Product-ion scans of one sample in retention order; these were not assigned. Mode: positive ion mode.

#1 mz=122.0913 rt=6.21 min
strong (>30%): 105.0633 122.0897
medium (5-30%): 86.8912 106.0677
weak (<5%): 104.8512 104.9964 105.1457

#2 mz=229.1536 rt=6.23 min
strong (>30%): 229.1527
medium (5-30%): 83.0774 84.0757 86.0783 101.0201 115.9508 132.0985 145.9400 148.1013 169.0735 190.1157 191.0942 193.0796 216.9307 223.0045 223.9693
weak (<5%): 135.9621 189.0963

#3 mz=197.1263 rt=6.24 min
strong (>30%): 197.1253
medium (5-30%): 80.9417 98.0526 120.0756 124.0314 124.0965 124.1155 136.9288 141.1333 154.0720 154.9622
weak (<5%): 153.9485

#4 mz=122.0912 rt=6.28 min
strong (>30%): 105.0638 122.0924
medium (5-30%): 106.0640
weak (<5%): 79.0451 103.0500

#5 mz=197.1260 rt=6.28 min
strong (>30%): 197.1251
medium (5-30%): 98.0532 100.0881 131.9476 133.9578 154.0679 155.1327 169.1304 181.0831
weak (<5%): 140.0851

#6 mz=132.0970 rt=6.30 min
strong (>30%): 86.0893
medium (5-30%): 88.9983 98.0007 100.0085 107.0076 110.9091

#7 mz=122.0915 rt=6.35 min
strong (>30%): 105.0639
medium (5-30%): 106.0643 122.0923
weak (<5%): 79.9910 103.0472 105.0224 105.0424

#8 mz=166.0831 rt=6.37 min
strong (>30%): 120.0741 166.0842
medium (5-30%): 84.9513 107.0398 119.0420 121.0626 121.0784 131.0471 149.0628 162.0046

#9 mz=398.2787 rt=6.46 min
strong (>30%): 84.0730 211.2080 285.2409 301.1156
medium (5-30%): 81.0587 82.9375 85.0558 85.0940 86.0947 95.0738 102.1026 112.0704 126.0648 129.0967 130.0812 130.1015 139.0725 194.8824 275.1557 276.0583 286.2484 368.0779

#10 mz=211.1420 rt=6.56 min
strong (>30%): 211.1401
medium (5-30%): 86.0882 98.0490 138.1224 154.0728 183.1496
weak (<5%): 130.9482 136.0659 136.0826 176.0827 185.1707 190.9251

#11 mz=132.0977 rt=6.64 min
strong (>30%): 86.0892 132.0989
medium (5-30%): 87.0905 97.0088 109.0103 110.0104 111.0154 115.9518 116.0671

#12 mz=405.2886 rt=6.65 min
strong (>30%): 84.0725 301.1163
medium (5-30%): 83.0799 97.0949 109.0998 111.1118 122.0823 123.1089 129.1006 135.1123 171.0104 205.1033 211.2060 229.2158 243.2239 266.0751 284.0780 300.2624 302.1092 384.6884 396.3742 403.3416

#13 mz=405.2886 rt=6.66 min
strong (>30%): 81.0636 109.0944 285.2369 299.2567 301.1174
medium (5-30%): 84.0815 85.0777 93.0663 95.0775 97.0770 97.0971 111.1096 129.0974 149.1295 211.1412 271.2301 283.1078 284.0922 299.2914 300.2600 302.1240 392.1989

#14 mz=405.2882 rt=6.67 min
strong (>30%): 84.0748 301.1132
medium (5-30%): 81.0624 83.0774 85.0762 85.0940 95.0789 105.0663 109.0982 123.0898 129.0986 136.1178 137.1290 161.0474 271.2245 283.1093 284.0889 285.2372 299.2601 302.1171 313.2721 320.8135

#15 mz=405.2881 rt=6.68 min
strong (>30%): 84.0737 299.2602 301.1161
medium (5-30%): 81.0631 83.0776 95.0848 109.0960 111.0844 111.1099 123.1143 129.0967 141.1611 155.0025 211.2059 221.1465 271.2291 283.1156 284.0878 285.2391 286.2432 300.2663 313.2751

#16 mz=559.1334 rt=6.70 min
strong (>30%): 559.1353
weak (<5%): 138.9004 187.1065 225.0430 231.1009 269.9966 284.8159 297.0867 299.0616 300.0736 301.0703 306.1367 314.0944 342.1860 343.2373 347.2498 355.0818 358.9175 373.0848 373.1078 375.0806 446.7106

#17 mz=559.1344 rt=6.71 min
strong (>30%): 559.1348
weak (<5%): 125.0166 173.1240 207.0282 209.0073 219.1061 224.0625 225.0591 226.0508 227.0384 234.0472 300.0752 300.8300 301.0329 301.0656 301.2136 356.0655 357.0703 358.0688 373.1022 374.1024 375.0781

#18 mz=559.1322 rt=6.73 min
strong (>30%): 559.1328
medium (5-30%): 373.0983
weak (<5%): 80.9394 99.0051 167.0370 184.8891 223.0670 224.0768 225.0501 227.0328 227.0598 243.0098 269.8376 298.0852 301.2307 327.0710 357.0652 360.0709 371.1077 374.0910 389.3366 556.7690

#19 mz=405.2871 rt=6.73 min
strong (>30%): 84.0724 301.1160
medium (5-30%): 81.0624 83.0800 85.0946 97.0946 101.0999 109.0983 112.0730 123.1118 129.1014 137.1295 198.1886 203.1367 211.2020 239.2366 271.2251 283.1181 284.0881 285.2418 299.2579 313.2761

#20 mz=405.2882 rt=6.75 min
strong (>30%): 83.0750 84.0727 95.0778 301.1171 313.2751
medium (5-30%): 81.0641 85.0942 109.0999 113.1007 123.1131 129.0947 138.1222 186.1133 221.1441 266.0880 271.2399 283.0963 284.0924 285.2478 286.2495 299.2595 357.1467

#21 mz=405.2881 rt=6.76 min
strong (>30%): 301.1154
medium (5-30%): 81.0630 84.0733 85.0818 95.0790 97.0951 109.0971 123.1158 129.0956 156.9974 179.1723 211.2016 240.2366 271.2269 272.2349 283.0983 284.0879 285.2363 285.2874 299.2587 313.2699 314.2782

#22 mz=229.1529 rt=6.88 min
strong (>30%): 229.1535
medium (5-30%): 86.0540 86.0911 95.0802 169.0950 173.1347 175.1454 177.0178 181.0956 183.0995 183.1387 193.1552
weak (<5%): 138.0995 162.9934 181.0683 186.9454 186.9754 194.9017 212.0939

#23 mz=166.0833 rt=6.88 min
strong (>30%): 120.0746
medium (5-30%): 80.0407 95.0023 103.0449 124.0836 143.9686 166.0827
weak (<5%): 132.9618

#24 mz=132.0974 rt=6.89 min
strong (>30%): 86.0897 132.0979
medium (5-30%): 88.0030 97.9996 109.0420 112.0172
weak (<5%): 87.0785 118.0198

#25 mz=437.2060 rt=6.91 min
strong (>30%): 203.1001
medium (5-30%): 84.0508 84.0732 85.0944 95.0802 110.0675 129.1014 136.0720 207.1120 208.1044 212.9729 235.1001 244.0929 303.1207 371.2508 371.3464 419.2033
weak (<5%): 76.9976 162.1315 195.0340 299.2599 315.1603

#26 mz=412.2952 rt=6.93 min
strong (>30%): 84.0740 299.2601 301.1161
medium (5-30%): 81.0626 81.0732 83.0764 85.0792 97.0945 109.0970 111.1133 137.1267 151.1335 174.0175 186.1085 188.1070 214.1486 245.2331 250.1916 263.0868 284.0877 300.2628 316.7749

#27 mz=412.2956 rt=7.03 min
strong (>30%): 84.0728 285.2417 301.1142
medium (5-30%): 81.0626 83.0756 85.0956 95.0791 97.0958 99.1099 101.1009 109.0956 111.0880 111.1115 112.0703 123.1125 129.0934 137.1256 151.1423 211.2056 299.2596 313.2783 314.2729

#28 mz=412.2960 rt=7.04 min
strong (>30%): 84.0739 109.0956 285.2416 301.1161 313.2761
medium (5-30%): 81.0623 83.0772 85.0941 95.0796 97.0943 111.1105 125.1293 129.0989 137.1271 203.1384 211.2035 271.2103 283.1066 284.0936 299.2588 302.1180 375.1604

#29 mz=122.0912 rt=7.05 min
strong (>30%): 105.0628
medium (5-30%): 89.9953 94.0695 107.0071 122.0919
weak (<5%): 106.0505 106.9026

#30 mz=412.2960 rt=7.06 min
strong (>30%): 84.0734 85.0941 95.0785 284.0891 285.2441 301.1149 313.2747
medium (5-30%): 81.0611 83.0785 99.1103 103.0338 109.0960 113.1302 123.1117 129.0975 179.1775 193.1935 211.1965 221.1514 283.1005 299.2598 357.1411

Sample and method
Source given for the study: Homo sapiens
Mass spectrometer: maXis
Preparation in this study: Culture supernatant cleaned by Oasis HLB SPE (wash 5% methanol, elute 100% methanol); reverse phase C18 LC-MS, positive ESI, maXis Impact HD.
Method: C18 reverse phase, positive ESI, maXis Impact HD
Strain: Staphylococcus epidermidis M23864:W2
Setting: aerobic
Material: culture supernatant
Medium: tryptic soy broth
Extract: SPE, 100% methanol elution
Title: HMP cultures full set
Keywords: bacteria, cultures, gut
MassIVE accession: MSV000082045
